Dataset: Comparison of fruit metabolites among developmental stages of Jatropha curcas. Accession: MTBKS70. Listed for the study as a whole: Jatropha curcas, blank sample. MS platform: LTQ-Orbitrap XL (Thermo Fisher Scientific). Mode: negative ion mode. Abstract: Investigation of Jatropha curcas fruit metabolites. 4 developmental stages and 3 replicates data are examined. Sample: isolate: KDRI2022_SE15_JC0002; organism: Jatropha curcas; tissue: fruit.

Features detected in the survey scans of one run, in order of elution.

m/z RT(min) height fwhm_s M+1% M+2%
577.133 17.45 2.9e6 9 29 5
329.087 17.45 1.9e6 9 15 -
618.560 17.51 2.5e6 11 60 -
1256.139 17.51 1.7e6 12 55 23
425.165 17.57 1.7e6 9 17 -
723.191 17.57 1.4e6 7 36 7
495.076 17.60 1.4e6 17 22 -
395.072 17.60 1.3e6 7 13 -
323.134 17.66 1.2e7 9 13 1
647.275 17.66 1.1e6 9 32 -
985.077 17.74 1.9e6 24 45 12
807.087 17.77 2.9e6 11 35 10
143.035 17.77 2.4e6 12 5 -
417.103 17.80 1.3e6 9 15 -
425.165 17.83 1.3e6 9 17 -
189.076 17.89 1.8e6 9 7 -
160.956 17.89 1.5e6 94 - -
293.123 17.98 7.8e6 9 12 1
681.092 17.98 1.4e6 26 30 10
649.066 18.01 2.6e6 12 26 5
663.082 18.01 1.7e6 12 31 6
631.055 18.01 1.2e6 12 28 5
635.087 18.10 4.5e6 9 23 5
179.056 18.12 4.3e6 12 - -
581.149 18.26 3.6e7 13 29 5
1125.088 18.26 4.1e6 10 46 17
1163.306 18.26 3.0e6 10 58 22
577.134 18.29 1.1e6 8 40 6
436.087 18.35 2.0e6 6 18 -
463.181 18.35 1.8e6 6 19 2
1151.067 18.35 1.6e6 10 50 19
575.030 18.35 1.1e6 10 55 -
465.103 18.40 1.2e7 16 22 2
919.249 18.40 3.0e6 10 42 13
191.056 18.43 1.3e6 8 8 -
803.202 18.45 1.1e7 10 35 9
163.040 18.45 7.0e6 7 8 -
447.150 18.45 1.1e6 13 16 -
337.092 18.48 5.8e7 13 18 1
675.191 18.48 5.1e7 10 35 8
987.166 18.48 2.6e6 13 47 15
739.244 18.48 1.3e6 10 34 9
506.142 18.48 1.1e6 8 52 -
686.201 18.51 1.5e6 15 31 6
649.066 18.56 5.8e6 20 25 6
631.056 18.56 1.2e6 18 27 6
179.056 18.71 4.3e6 41 - -
969.082 18.71 1.5e6 38 45 14
348.101 18.74 4.4e6 48 15 4
633.071 18.74 2.0e6 9 29 -
387.165 18.77 1.4e6 14 18 -
1165.083 18.86 2.8e6 16 49 19
582.037 18.86 1.3e6 16 54 -
573.032 18.89 1.1e6 16 48 -
611.160 18.92 1.2e6 15 27 6
579.134 18.95 6.3e6 10 26 5
1109.093 19.00 8.0e6 8 48 16
335.076 19.00 7.6e6 10 16 1
289.071 19.00 7.4e6 10 17 1
579.149 19.00 2.2e6 7 26 15
638.180 19.00 1.6e6 10 29 7
554.043 19.03 1.9e6 8 48 -
179.056 19.09 4.3e6 12 - -
367.103 19.14 4.9e6 10 14 -
803.238 19.14 3.1e6 8 34 10
471.105 19.14 2.2e6 8 20 30
481.134 19.17 2.5e7 10 23 2
435.128 19.17 1.6e7 10 22 2
871.264 19.17 7.1e6 7 40 11
784.238 19.17 2.7e6 10 39 6
655.097 19.17 1.9e6 10 28 59
427.181 19.20 2.9e6 10 18 -
387.165 19.20 1.9e6 10 17 -
965.052 19.23 1.3e6 8 48 9
635.087 19.25 2.3e7 8 30 6
179.056 19.25 3.5e6 13 - -
987.049 19.36 1.1e6 13 41 25
951.072 19.39 1.0e8 13 46 15
1427.112 19.39 8.2e6 10 159 -
951.574 19.42 7.0e6 12 18 2
475.032 19.42 6.4e6 15 45 -
466.027 19.42 1.1e6 15 49 -
959.070 19.50 1.2e6 13 95 -
1030.083 19.53 2.6e6 10 101 -
1109.093 19.55 4.3e7 11 53 15
554.043 19.55 8.4e6 13 49 -
1109.595 19.55 4.2e6 8 27 3
1038.080 19.55 2.4e6 8 86 -
967.067 19.58 1.6e7 11 42 11
483.030 19.58 2.9e6 14 43 -
348.102 19.69 3.6e6 24 15 4
1127.104 19.69 3.3e6 13 47 17
427.181 19.72 1.6e6 10 17 -
184.033 19.83 3.2e6 5 4 -
532.138 19.85 2.6e6 12 24 4
183.030 19.88 5.6e7 11 9 1
563.139 19.88 2.3e7 8 27 4
367.066 19.88 5.8e6 9 16 1
1127.286 19.88 1.4e6 8 60 19
402.998 19.88 1.1e6 14 17 70
